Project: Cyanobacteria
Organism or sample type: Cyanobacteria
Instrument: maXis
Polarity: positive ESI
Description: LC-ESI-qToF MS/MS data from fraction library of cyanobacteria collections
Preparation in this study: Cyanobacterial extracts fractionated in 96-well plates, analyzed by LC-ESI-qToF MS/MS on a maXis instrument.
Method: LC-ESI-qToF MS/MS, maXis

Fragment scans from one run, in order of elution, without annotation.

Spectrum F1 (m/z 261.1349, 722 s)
**over 20%** 90.9833 185.0491 188.9819 190.9020 203.0625 259.0769 259.1689

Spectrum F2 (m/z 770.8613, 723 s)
**over 20%** 226.9494 430.9132 566.8846
**up to 20%** 158.9632 159.9680 226.9146 228.9548 297.0768 298.9320 362.9219 364.9262 420.9880 431.9055 469.9131 498.9019 571.0662 634.8731 702.8535

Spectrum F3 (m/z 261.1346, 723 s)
**over 20%** 261.1307
**up to 20%** 71.9372 116.9867 130.0206 178.9877 180.9857 192.0112 213.1328 259.0336

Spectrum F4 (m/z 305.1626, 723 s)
**over 20%** 158.9552 214.9613 232.1096 273.0825 303.1031 303.1417

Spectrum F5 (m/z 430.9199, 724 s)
**over 20%** 226.9518
**up to 20%** 136.0951 158.9661 159.9760 184.8964 227.9550 228.9566 253.1201 311.2987 316.7467 320.8617 362.9316 366.1409 389.2763 428.2314 429.1915 429.2778 429.3207

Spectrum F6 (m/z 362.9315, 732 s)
**over 20%** 158.9648 226.9514
**up to 20%** 45.0330 90.9803 159.9635 160.9695 190.1137 227.9487 227.9869 228.9616 305.1573 361.1492 361.2035 361.2709

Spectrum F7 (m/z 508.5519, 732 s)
**over 20%** 508.5459
**up to 20%** 142.9736 197.9786 253.9760 254.2774 256.2645 257.2662 284.2940 312.3227 331.8963 374.9373 429.4683 437.2328 469.3288 492.5632 505.5070 506.3298 506.8140

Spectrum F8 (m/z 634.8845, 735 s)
**over 20%** 158.9639 226.9509 362.9258 430.9137 498.9017 569.3085
**up to 20%** 228.9526 268.3008 283.2703 294.9352 311.3001 324.9067 364.9275 459.2469 469.2038 499.9064 521.4394 634.8905

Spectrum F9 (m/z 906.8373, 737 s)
**over 20%** 226.9535 362.9310 430.9117 634.8783 702.8727 770.8581
**up to 20%** 158.9697 228.9552 265.9633 294.9420 497.9131 566.8832 613.3315 627.1902 635.8853 771.8610 772.8531 903.5605

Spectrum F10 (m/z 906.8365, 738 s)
**over 20%** 226.9525 362.9297 634.8716 702.8694
**up to 20%** 128.1023 158.9665 225.8777 294.9533 296.9974 430.9160 447.9159 469.9271 498.9020 566.8818 685.4552 697.9442 770.8488 903.5579

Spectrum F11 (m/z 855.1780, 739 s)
**over 20%** 853.1694 855.1699
**up to 20%** 226.9540 242.9339 265.9654 362.9243 430.9120 430.9675 447.9000 466.5334 583.8759 634.8718 650.8565 651.8604 719.8709 842.8073 851.5993 853.5563

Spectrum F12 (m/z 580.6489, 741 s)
**over 20%** 226.9526 242.9236 243.9412 254.2801 255.2841 256.2623 265.9648 282.3210 294.9370 310.9101 311.9245 357.9836 362.9227 378.9065 441.3235 447.9089 536.5773 577.3611

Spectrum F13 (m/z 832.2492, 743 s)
**over 20%** 158.9655 226.9525 281.0494 299.0656 326.9717 355.0677 356.0699 362.9319 400.9857 429.0806 430.9073 498.8959 503.0992 566.8799 692.8326 803.7988 827.7080 832.2405

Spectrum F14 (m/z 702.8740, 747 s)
**over 20%** 226.9511 362.9258 430.9131 498.9036
**up to 20%** 158.9640 227.9565 265.9588 294.9433 431.9164 432.9087 566.8901 567.9006 634.8785 669.9574 698.9608 699.0046 699.4141 699.4711

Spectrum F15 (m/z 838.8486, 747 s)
**over 20%** 226.9503 430.9159 566.8867 702.8547 837.1945
**up to 20%** 158.9655 227.9546 249.9379 294.9428 298.1206 347.1982 362.9256 498.8929 634.8776 715.2260 770.8489 835.2305 836.2371

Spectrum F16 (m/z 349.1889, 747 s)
**over 20%** 87.9579 97.0672 169.0109 184.8890 247.1329 270.8965 281.1397 307.1430 347.0869 347.1751 347.2612

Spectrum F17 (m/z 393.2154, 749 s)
**over 20%** 90.9738 99.1214 108.8939 158.9611 178.9918 183.1212 188.9772 191.0258 226.9523 256.9662 272.8992 281.0571 326.8755 350.8243 391.1612 391.2102

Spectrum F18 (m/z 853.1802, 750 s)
**over 20%** 853.1718
**up to 20%** 158.9630 200.9532 226.9540 294.9406 362.9297 401.9292 430.9157 498.9043 514.8888 634.8687 651.8668 719.8560 769.3259 770.8460 787.4495 787.8457 851.6208

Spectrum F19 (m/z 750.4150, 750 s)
**over 20%** 226.9513 709.3813 710.3896 711.3796 747.8493
**up to 20%** 158.9668 159.9767 161.1140 310.1310 430.9227 487.2055 566.8938 695.3456 702.8635 712.3810 713.3966 746.8472 748.8453
